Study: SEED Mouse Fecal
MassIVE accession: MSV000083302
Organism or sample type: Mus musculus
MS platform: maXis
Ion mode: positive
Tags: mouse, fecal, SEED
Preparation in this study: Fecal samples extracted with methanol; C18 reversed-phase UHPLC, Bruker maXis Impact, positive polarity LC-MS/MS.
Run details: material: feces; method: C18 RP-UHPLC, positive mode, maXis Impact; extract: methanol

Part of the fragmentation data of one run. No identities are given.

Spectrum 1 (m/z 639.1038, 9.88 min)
up to 10%: 637.412, 635.914, 635.667, 621.422, 593.391, 563.379, 505.336, 477.313, 453.290, 447.294, 419.262, 409.267, 405.249, 389.254, 361.225, 329.160, 295.155, 271.116, 255.120, 251.124, 237.113, 233.177, 223.096, 209.081, 197.082, 181.085, 179.107, 175.134, 157.125, 137.059, 123.043, 117.091, 115.075, 108.086, 81.033
over 10%: 639.100

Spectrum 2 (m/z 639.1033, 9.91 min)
up to 10%: 637.383, 637.315, 635.669, 621.422, 563.380, 505.344, 482.316, 477.307, 453.295, 447.298, 424.275, 419.266, 395.256, 389.254, 351.223, 337.168, 329.162, 313.165, 295.154, 281.139, 267.119, 255.122, 223.093, 209.083, 197.082, 181.085, 175.135, 165.091, 163.076, 137.059, 123.082, 123.043, 117.093, 115.077
over 10%: 639.102

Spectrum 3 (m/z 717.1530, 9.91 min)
up to 10%: 715.580, 715.464, 702.409, 681.452, 679.468, 621.421, 563.377, 512.326, 505.343, 447.297, 421.243, 389.254, 367.222, 349.187, 295.152, 255.123, 233.179, 211.100, 209.080, 197.081, 193.086, 181.085, 177.116, 175.136, 157.124, 137.059, 123.044, 117.093, 115.077, 108.087, 99.082, 87.045
over 10%: 717.150

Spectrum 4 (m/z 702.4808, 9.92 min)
up to 10%: 699.554, 699.358, 698.986, 505.343, 482.319, 475.305, 461.293, 446.290, 419.264, 381.192, 369.193, 329.161, 269.139, 267.121, 255.124, 237.112, 233.175, 221.117, 211.096, 209.083, 197.079, 195.103, 193.086, 181.085, 175.137, 157.123, 137.058, 133.089, 123.042, 117.093, 115.078, 108.087, 99.083, 97.066, 87.046
over 10%: 702.476

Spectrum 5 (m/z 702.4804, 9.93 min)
up to 10%: 699.564, 699.346, 679.468, 563.388, 505.340, 461.291, 447.299, 417.267, 397.189, 389.258, 387.201, 343.175, 329.163, 295.157, 255.124, 237.112, 233.179, 223.097, 221.118, 211.097, 209.081, 197.081, 193.086, 181.085, 175.136, 157.124, 151.086, 137.060, 133.088, 123.045, 117.092, 115.077, 108.087, 99.081, 97.067
over 10%: 702.477

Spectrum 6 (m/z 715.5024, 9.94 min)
over 10%: 713.591, 713.352, 712.810, 712.474, 712.141, 711.807, 711.463, 702.409, 679.466, 653.415, 621.426, 563.387, 541.351, 505.340, 483.306, 447.295, 425.268, 389.254, 369.191, 341.161, 329.158, 255.125, 233.177, 209.081, 197.081, 195.103, 181.085, 175.135, 157.123, 137.059, 133.089, 123.043, 117.093, 99.082

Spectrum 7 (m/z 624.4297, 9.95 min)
up to 10%: 558.023, 541.015, 477.995, 475.998, 455.992, 415.978, 413.979, 393.977, 331.957, 123.043
over 10%: 624.427, 622.035, 540.011

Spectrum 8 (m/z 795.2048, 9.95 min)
up to 10%: 793.532, 783.517, 769.494, 755.482, 709.482, 579.374, 512.331, 425.268, 409.267, 403.199, 389.246, 387.207, 377.207, 323.150, 283.120, 267.125, 255.123, 253.110, 237.113, 233.178, 209.080, 197.081, 195.102, 181.086, 177.116, 175.136, 157.126, 144.079, 137.060, 133.088, 123.043, 117.093, 115.077, 99.082, 87.045
over 10%: 795.203

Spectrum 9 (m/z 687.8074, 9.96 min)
up to 10%: 685.579, 685.452, 623.404, 563.379, 505.339, 447.299, 391.240, 389.254, 385.187, 375.238, 369.193, 329.163, 323.149, 255.123, 253.109, 237.112, 223.097, 209.083, 197.082, 195.102, 186.127, 181.087, 177.116, 175.135, 157.126, 137.060, 133.090, 123.043, 117.093, 115.077, 108.087, 99.083, 89.061, 87.047, 81.032
over 10%: 687.803

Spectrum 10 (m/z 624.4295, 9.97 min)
up to 10%: 558.023, 541.015, 477.996, 476.001, 455.994, 415.979, 413.983, 393.976, 331.960
over 10%: 624.428, 622.036, 540.013

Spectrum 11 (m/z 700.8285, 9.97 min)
over 10%: 698.491, 698.140, 697.803, 697.470, 697.134, 679.469, 621.426, 609.395, 563.382, 505.340, 490.319, 447.297, 432.274, 402.267, 389.257, 380.250, 369.193, 345.212, 329.160, 271.119, 255.124, 233.179, 209.082, 197.082, 181.087, 175.135, 157.124, 137.059, 133.087, 123.043, 117.093, 115.077

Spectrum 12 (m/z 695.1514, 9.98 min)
over 10%: 693.457, 679.469, 621.429, 563.383, 519.841, 519.339, 505.344, 490.318, 461.300, 447.298, 432.280, 409.268, 403.255, 389.254, 387.204, 380.251, 377.222, 374.231, 345.211, 329.160, 319.179, 233.176, 209.082, 197.080, 195.103, 181.088, 177.116, 175.135, 157.126, 151.087, 137.060, 123.043, 117.093, 115.079, 99.084, 87.045

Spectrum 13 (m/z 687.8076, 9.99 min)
up to 10%: 685.581, 685.446, 679.469, 621.430, 563.383, 505.344, 497.328, 468.309, 467.312, 447.301, 439.287, 410.264, 389.255, 381.239, 329.162, 313.169, 255.125, 253.106, 237.115, 233.180, 211.097, 209.082, 197.081, 195.103, 181.088, 175.136, 157.124, 137.060, 133.088, 123.043, 117.093, 115.079, 99.083
over 10%: 687.805

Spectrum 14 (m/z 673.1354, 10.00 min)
up to 10%: 671.567, 621.431, 505.343, 475.311, 447.298, 417.270, 389.258, 387.206, 369.193, 329.161, 311.151, 255.126, 251.129, 237.116, 233.177, 223.099, 211.100, 209.081, 197.083, 195.102, 193.088, 181.087, 175.136, 137.059, 123.045, 117.094, 115.078, 108.087, 99.082, 87.046
over 10%: 673.129, 671.445

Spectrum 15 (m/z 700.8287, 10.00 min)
over 10%: 698.138, 697.806, 697.472, 697.135, 679.470, 621.425, 563.388, 519.842, 505.342, 490.315, 461.297, 447.299, 438.798, 403.251, 389.255, 385.191, 380.252, 374.235, 341.164, 329.163, 267.126, 255.126, 253.112, 237.116, 233.179, 211.098, 209.083, 197.082, 193.086, 181.086, 175.135, 157.128, 137.060, 123.044, 117.094, 115.079

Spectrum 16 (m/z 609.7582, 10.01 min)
up to 10%: 607.414, 563.384, 505.341, 467.318, 448.299, 447.300, 438.296, 409.273, 389.257, 380.253, 371.246, 351.231, 331.216, 329.163, 325.169, 309.170, 295.158, 255.126, 251.129, 237.116, 233.178, 223.099, 211.099, 209.085, 197.084, 195.102, 183.066, 181.087, 179.074, 175.136, 157.125, 137.060, 123.044, 117.094
over 10%: 609.755

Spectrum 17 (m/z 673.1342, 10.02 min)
up to 10%: 671.570, 671.448, 621.429, 563.387, 505.340, 504.335, 449.280, 447.299, 446.291, 417.271, 389.258, 388.248, 385.187, 380.256, 369.199, 341.163, 331.215, 329.163, 295.159, 255.127, 237.113, 197.083, 195.104, 183.067, 181.088, 175.136, 157.125, 123.045, 117.094, 115.078
over 10%: 673.131

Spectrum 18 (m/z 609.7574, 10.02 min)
up to 10%: 607.315, 563.387, 505.342, 496.338, 467.319, 447.301, 438.298, 409.275, 389.256, 380.253, 329.165, 313.206, 309.137, 307.158, 295.160, 293.143, 279.126, 271.120, 267.128, 255.128, 237.116, 235.134, 211.101, 209.082, 197.083, 195.103, 193.088, 186.128, 181.087, 175.137, 137.060, 123.044, 117.093
over 10%: 609.757

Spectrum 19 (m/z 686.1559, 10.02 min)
over 10%: 683.461, 683.207, 683.131, 682.954, 682.796, 682.704, 682.463, 681.457, 679.467, 622.435, 621.426, 563.385, 505.345, 468.305, 447.301, 439.286, 438.292, 409.271, 391.239, 389.259, 380.253, 333.193, 329.163, 255.125, 237.113, 209.083, 197.082, 193.087, 186.127, 181.086, 175.136, 137.061, 123.046, 117.093, 115.078, 99.083

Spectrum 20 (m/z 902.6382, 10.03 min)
up to 10%: 900.661, 900.156, 854.607, 853.600, 844.576, 844.244, 843.909, 843.577, 796.559, 795.559, 738.515, 737.517, 680.471, 679.474, 622.432, 621.429, 564.389, 563.388, 506.342, 505.344, 448.306, 447.302, 389.258, 331.217, 313.205, 237.116, 233.180, 186.128, 175.137, 157.124, 157.107, 123.044, 117.094, 115.078, 99.084
over 10%: 902.637

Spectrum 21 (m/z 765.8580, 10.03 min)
up to 10%: 763.510, 763.400, 751.181, 737.511, 679.467, 621.431, 563.381, 548.353, 505.333, 463.295, 454.293, 447.297, 419.265, 411.254, 403.206, 389.255, 385.192, 255.125, 251.130, 237.114, 197.081, 181.087, 177.117, 175.137, 157.125, 137.061, 133.089, 123.045, 117.093, 115.078, 99.084, 87.047
over 10%: 765.856

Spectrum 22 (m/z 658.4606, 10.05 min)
up to 10%: 656.938, 655.573, 651.440, 621.428, 505.346, 482.320, 447.303, 419.270, 409.277, 395.260, 389.263, 371.249, 329.165, 313.203, 255.126, 233.181, 223.100, 211.099, 209.083, 197.083, 195.104, 181.088, 175.137, 157.126, 137.061, 123.045, 117.094, 115.078, 108.089, 99.083
over 10%: 658.457

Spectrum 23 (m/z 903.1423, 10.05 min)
up to 10%: 854.602, 853.601, 844.904, 844.577, 844.242, 843.913, 843.576, 796.567, 795.560, 738.522, 737.518, 680.477, 679.475, 622.428, 621.432, 564.393, 563.389, 505.344, 448.312, 447.302, 389.261, 331.218, 233.180, 215.150, 186.128, 175.137, 157.125, 157.108, 123.045, 117.094, 99.084
over 10%: 903.141

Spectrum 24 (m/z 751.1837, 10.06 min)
up to 10%: 737.513, 679.468, 651.443, 621.427, 570.878, 563.380, 526.351, 505.326, 491.325, 483.316, 447.290, 431.289, 419.267, 417.272, 415.202, 407.241, 403.202, 402.265, 393.208, 389.254, 387.212, 255.126, 233.180, 209.084, 197.084, 177.117, 175.136, 157.125, 133.090, 123.046, 117.094, 115.079, 99.083, 89.062, 87.045
over 10%: 751.182

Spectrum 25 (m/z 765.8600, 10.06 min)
up to 10%: 737.515, 679.473, 621.434, 614.404, 585.384, 563.388, 527.337, 505.341, 469.299, 467.315, 447.296, 440.274, 411.252, 403.203, 389.254, 387.205, 329.165, 255.125, 237.114, 233.180, 223.098, 209.081, 197.083, 188.108, 186.128, 181.087, 177.117, 175.137, 157.126, 137.060, 133.092, 123.045, 117.094, 115.077, 99.083
over 10%: 765.859

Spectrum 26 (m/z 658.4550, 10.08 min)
up to 10%: 655.566, 651.440, 621.427, 563.385, 505.342, 482.818, 482.319, 477.304, 453.299, 447.300, 438.292, 424.276, 419.268, 409.273, 389.254, 380.254, 351.230, 341.162, 329.163, 313.204, 313.168, 255.126, 237.116, 223.099, 209.079, 197.080, 181.085, 175.136, 137.059, 123.044, 117.094, 115.077
over 10%: 658.452

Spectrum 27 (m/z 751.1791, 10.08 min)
up to 10%: 737.510, 697.440, 680.472, 679.469, 621.419, 592.389, 563.379, 534.344, 505.333, 476.303, 467.316, 447.293, 438.291, 433.284, 396.244, 393.218, 389.254, 349.193, 331.211, 255.124, 233.178, 211.098, 197.082, 181.086, 175.135, 157.124, 144.081, 137.060, 133.089, 123.044, 117.093, 115.078, 99.083, 87.047
over 10%: 751.177

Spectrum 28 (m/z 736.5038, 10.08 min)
up to 10%: 679.466, 621.424, 563.385, 541.360, 505.338, 475.309, 461.297, 447.295, 439.281, 432.275, 424.282, 419.269, 405.251, 395.253, 389.254, 367.225, 329.160, 313.201, 255.126, 237.114, 233.178, 223.098, 209.082, 197.118, 197.081, 181.086, 175.136, 157.125, 137.059, 133.088, 123.044, 117.093, 115.077, 99.082, 87.046
over 10%: 736.502

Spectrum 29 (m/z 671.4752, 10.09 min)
over 10%: 668.455, 668.121, 667.786, 637.420, 621.423, 563.386, 505.341, 447.299, 417.270, 409.278, 405.252, 389.253, 380.251, 369.194, 365.199, 329.162, 311.150, 295.156, 271.119, 255.123, 251.129, 237.113, 209.082, 197.082, 195.102, 193.086, 183.066, 181.086, 179.070, 175.135, 138.066, 137.060, 123.043, 117.094

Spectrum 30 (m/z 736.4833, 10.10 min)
up to 10%: 723.476, 679.448, 621.409, 563.365, 512.320, 505.323, 483.298, 461.277, 454.277, 447.287, 438.279, 433.272, 425.256, 409.260, 389.243, 380.239, 363.190, 329.151, 255.116, 237.106, 233.170, 211.091, 209.076, 197.077, 195.096, 181.081, 177.113, 175.131, 157.120, 137.055, 133.084, 123.040, 117.090, 99.080, 89.060
over 10%: 736.481
